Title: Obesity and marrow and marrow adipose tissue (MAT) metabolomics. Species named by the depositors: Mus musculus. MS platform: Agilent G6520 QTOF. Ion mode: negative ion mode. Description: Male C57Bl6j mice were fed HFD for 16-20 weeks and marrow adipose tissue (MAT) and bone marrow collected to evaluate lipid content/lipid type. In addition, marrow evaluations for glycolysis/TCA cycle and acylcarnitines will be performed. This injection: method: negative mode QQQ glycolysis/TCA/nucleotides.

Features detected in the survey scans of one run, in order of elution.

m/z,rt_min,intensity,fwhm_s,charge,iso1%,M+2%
185.156,3.65,1.2e3,14,-,-,-
595.298,3.65,9.2e2,29,-,-,-
607.311,3.65,8.1e2,23,-,-,-
459.230,3.67,1.1e3,30,-,-,-
275.107,3.67,1.0e3,16,-,-,-
371.180,3.67,9.5e2,6,-,-,-
443.213,3.67,8.1e2,22,-,-,-
329.158,3.69,1.7e3,16,-,-,-
483.202,3.69,9.5e2,11,-,-,-
253.017,3.69,8.5e2,9,-,-,-
237.083,3.69,8.1e2,20,-,-,-
217.055,3.70,1.5e3,18,-,-,-
356.997,3.70,1.3e3,99,-,-,-
405.190,3.70,9.6e2,24,-,-,-
502.256,3.70,7.7e2,73,-,-,-
396.868,3.72,1.2e3,114,1,35,-
567.272,3.72,1.2e3,27,-,-,-
276.052,3.72,1.2e3,96,-,-,-
326.031,3.72,7.6e2,8,-,-,-
327.022,3.74,1.5e3,35,-,-,-
431.215,3.74,1.2e3,12,-,-,-
280.986,3.74,9.8e2,43,-,-,-
415.193,3.74,8.7e2,31,-,-,-
401.204,3.74,8.4e2,6,-,-,-
276.934,3.74,7.9e2,18,-,-,-
263.059,3.75,1.3e3,41,-,-,-
470.257,3.75,9.8e2,78,-,-,-
593.308,3.75,7.7e2,13,-,-,-
421.215,3.77,1.5e3,16,-,-,-
329.097,3.77,1.3e3,68,-,-,-
489.267,3.77,1.2e3,25,-,-,-
433.215,3.77,8.9e2,10,-,-,-
341.040,3.77,8.3e2,11,-,-,-
311.908,3.79,1.1e3,8,-,-,-
472.247,3.79,7.6e2,9,-,-,-
431.207,3.80,1.1e3,13,-,-,-
473.250,3.80,9.2e2,9,-,-,-
381.140,3.80,8.3e2,20,-,-,-
565.277,3.80,7.9e2,16,-,-,-
195.907,3.80,7.6e2,73,-,-,-
285.109,3.82,1.6e3,9,1,22,-
343.165,3.82,8.5e2,8,-,-,-
417.206,3.84,1.4e3,28,-,-,-
136.934,3.84,8.7e2,49,-,-,-
338.898,3.84,7.9e2,13,-,-,-
230.988,3.85,1.4e3,43,-,-,-
253.023,3.85,1.2e3,15,-,-,-
455.180,3.85,9.4e2,26,-,-,-
297.155,3.87,8.2e2,17,-,-,-
331.133,3.89,1.1e3,5,-,-,-
493.238,3.89,9.6e2,13,-,-,-
194.988,3.89,8.0e2,10,-,-,-
313.173,3.89,7.4e2,10,-,-,-
417.204,3.90,1.1e3,11,-,-,-
343.154,3.90,9.3e2,14,-,-,-
347.169,3.90,7.5e2,13,-,-,-
139.009,3.92,1.0e3,15,-,-,-
315.256,3.92,1.0e3,12,-,-,-
491.252,3.92,9.0e2,12,-,-,-
472.252,3.92,8.9e2,27,-,-,-
329.098,3.94,1.4e3,27,-,-,-
290.911,3.94,1.1e3,8,-,-,-
433.207,3.94,1.0e3,6,-,-,-
375.176,3.94,7.5e2,9,-,-,-
250.044,3.95,1.2e3,14,-,-,-
297.034,3.95,1.0e3,24,-,-,-
275.111,3.97,1.2e3,25,-,-,-
311.911,3.97,1.1e3,17,-,-,-
257.929,3.97,9.7e2,24,-,-,-
317.113,3.97,8.5e2,7,-,-,-
505.256,3.97,8.1e2,15,-,-,-
330.978,3.99,1.3e3,13,-,-,-
389.176,3.99,1.2e3,23,-,-,-
503.269,4.00,1.2e3,20,-,-,-
325.181,4.00,1.0e3,8,-,-,-
387.195,4.02,9.0e2,18,-,-,-
297.029,4.04,9.8e2,12,-,-,-
341.037,4.04,9.3e2,11,-,-,-
501.259,4.05,8.2e2,13,-,-,-
489.274,4.07,1.4e3,8,-,-,-
475.243,4.07,9.0e2,11,-,-,-
195.036,4.07,7.5e2,16,-,-,-
359.173,4.09,1.5e3,47,-,-,-
463.231,4.09,7.3e2,6,-,-,-
433.210,4.10,1.1e3,28,-,-,-
419.206,4.10,9.9e2,17,-,-,-
347.097,4.12,1.3e3,18,-,-,-
119.022,4.14,1.4e3,17,-,-,-
241.221,4.14,1.1e3,14,-,-,-
250.983,4.14,9.0e2,12,-,-,-
313.911,4.15,9.7e2,94,-,-,-
405.194,4.15,9.1e2,12,-,-,-
365.892,4.15,7.5e2,68,-,-,-
389.184,4.17,1.3e3,7,-,-,-
311.909,4.17,9.0e2,8,-,-,-
501.264,4.17,8.4e2,22,-,-,-
475.233,4.17,7.5e2,11,-,-,-
270.901,4.20,8.3e2,22,-,-,-
211.065,4.20,7.3e2,30,-,-,-
126.955,4.22,8.4e2,9,-,-,-
503.270,4.22,8.0e2,5,-,-,-
356.996,4.23,1.5e3,11,-,-,-
507.245,4.23,7.9e2,6,-,-,-
331.138,4.25,1.0e3,10,-,-,-
194.987,4.25,7.5e2,18,-,-,-
275.117,4.27,1.3e3,10,-,-,-
389.176,4.27,1.2e3,20,-,-,-
293.180,4.27,1.1e3,30,-,-,-
250.980,4.27,1.0e3,12,-,-,-
221.082,4.28,8.4e2,14,-,-,-
304.065,4.28,7.8e2,65,-,-,-
253.218,4.30,1.1e3,6,-,-,-
335.905,4.30,9.4e2,151,-,-,-
341.035,4.32,1.1e3,56,-,-,-
253.023,4.32,9.2e2,10,-,-,-
503.277,4.32,9.0e2,7,-,-,-
269.250,4.32,7.4e2,28,-,-,-
316.066,4.33,1.6e3,182,-,-,-
417.204,4.33,9.4e2,20,-,-,-
259.123,4.33,9.1e2,19,-,-,-
488.269,4.33,7.8e2,27,-,-,-
421.226,4.35,1.4e3,65,-,-,-
259.924,4.35,9.5e2,63,-,-,-
326.025,4.37,8.8e2,61,-,-,-
271.121,4.38,7.5e2,18,-,-,-
171.140,4.40,1.4e3,12,-,-,-
259.120,4.40,1.1e3,18,-,-,-
289.122,4.40,9.7e2,9,-,-,-
419.210,4.40,8.6e2,11,-,-,-
515.280,4.40,8.3e2,67,-,-,-
253.221,4.40,7.8e2,13,-,-,-
503.272,4.42,1.0e3,8,-,-,-
337.902,4.43,1.0e3,191,-,-,-
434.974,4.43,7.7e2,52,-,-,-
347.169,4.43,7.6e2,11,-,-,-
377.187,4.43,7.5e2,8,-,-,-
359.169,4.45,1.1e3,8,-,-,-
257.928,4.47,1.2e3,82,-,-,-
280.987,4.47,1.1e3,79,-,-,-
341.041,4.47,8.6e2,11,-,-,-
347.096,4.48,9.5e2,18,-,-,-
263.058,4.50,1.3e3,24,-,-,-
281.251,4.50,1.2e3,36,-,-,-
171.102,4.50,8.0e2,6,-,-,-
356.998,4.52,1.5e3,75,-,-,-
288.071,4.52,1.1e3,92,-,-,-
259.922,4.52,8.3e2,6,-,-,-
173.082,4.53,1.0e3,18,-,-,-
502.263,4.53,8.5e2,23,-,-,-
389.020,4.53,7.4e2,13,-,-,-
275.114,4.55,1.6e3,58,-,-,-
332.919,4.55,1.0e3,19,-,-,-
243.127,4.55,9.1e2,10,-,-,-
359.173,4.57,9.8e2,5,-,-,-
243.123,4.57,9.5e2,11,-,-,-
329.157,4.57,7.5e2,33,-,-,-
435.218,4.57,7.4e2,14,-,-,-
289.912,4.58,1.6e3,218,-,-,-
370.872,4.58,7.9e2,84,-,-,-
250.983,4.60,1.2e3,23,-,-,-
403.200,4.60,8.7e2,10,-,-,-
388.139,4.62,9.6e2,25,-,-,-
270.899,4.62,8.5e2,12,-,-,-
486.254,4.63,9.5e2,103,-,-,-
375.182,4.63,9.5e2,12,-,-,-
489.271,4.65,1.1e3,11,-,-,-
293.178,4.65,9.2e2,11,-,-,-
501.266,4.65,8.6e2,22,-,-,-
128.033,4.67,1.3e3,39,-,-,-
461.269,4.67,1.2e3,39,-,-,-
326.022,4.67,9.0e2,12,-,-,-
503.279,4.67,8.6e2,12,-,-,-
215.094,4.68,1.5e3,10,-,-,-
311.911,4.68,1.3e3,32,-,-,-
405.201,4.68,7.7e2,14,-,-,-
253.018,4.70,1.1e3,15,-,-,-
290.912,4.72,1.0e3,8,-,-,-
297.156,4.72,7.7e2,13,-,-,-
347.091,4.73,1.1e3,25,-,-,-
470.257,4.73,1.0e3,83,-,-,-
177.043,4.75,1.1e3,124,-,-,-
338.901,4.75,9.0e2,45,-,-,-
331.102,4.75,8.5e2,8,-,-,-
317.119,4.77,9.0e2,12,-,-,-
135.896,4.80,8.6e2,46,-,-,-
472.249,4.80,7.5e2,62,-,-,-
129.093,4.82,1.2e3,13,-,-,-
253.022,4.82,8.5e2,19,-,-,-
119.025,4.85,9.7e2,9,-,-,-
304.067,4.87,8.2e2,27,-,-,-
171.138,4.88,1.1e3,21,-,-,-
289.120,4.90,9.9e2,15,-,-,-
486.251,4.90,9.0e2,26,-,-,-
337.905,4.91,7.5e2,12,-,-,-
329.098,4.93,1.5e3,63,-,-,-
262.068,4.93,8.2e2,15,-,-,-
273.886,4.93,7.8e2,18,-,-,-
341.035,4.95,1.1e3,34,-,-,-
317.111,4.96,8.3e2,13,-,-,-
250.981,5.00,9.6e2,13,-,-,-
